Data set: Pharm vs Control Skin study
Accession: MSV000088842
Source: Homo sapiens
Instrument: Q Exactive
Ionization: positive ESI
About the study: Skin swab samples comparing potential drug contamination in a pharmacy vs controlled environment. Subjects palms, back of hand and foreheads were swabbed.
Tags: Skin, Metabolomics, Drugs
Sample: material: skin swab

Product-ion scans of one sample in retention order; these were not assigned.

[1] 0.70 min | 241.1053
57.0339 → 0.037, 71.0497 → 0.041, 75.9976 → 0.045, 97.0646 → 0.045, 99.0444 → 0.126, 109.0653 → 0.071, 123.0804 → 0.117, 135.0803 → 0.052, 159.0800 → 0.049, 163.0757 → 0.048, 167.0708 → 0.108, 177.0912 → 0.053, 223.0952 → 0.139, 223.1317 → 0.069, 241.1051 → 1.000

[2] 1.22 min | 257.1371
95.0491 → 0.130, 95.0859 → 0.140, 98.9842 → 0.191, 99.0439 → 0.112, 111.0804 → 0.082, 130.0761 → 0.062, 221.0826 → 0.094, 239.1269 → 0.075, 257.1365 → 1.000

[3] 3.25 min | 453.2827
55.9549 → 0.053, 57.0340 → 0.050, 64.9167 → 0.052, 77.9304 → 0.100, 77.9343 → 0.076, 95.0493 → 0.086, 95.0855 → 0.080, 107.0856 → 0.067, 121.1023 → 0.076, 123.0435 → 0.088, 125.0958 → 0.097, 311.7195 → 0.081, 311.7495 → 0.148, 453.2863 → 1.000
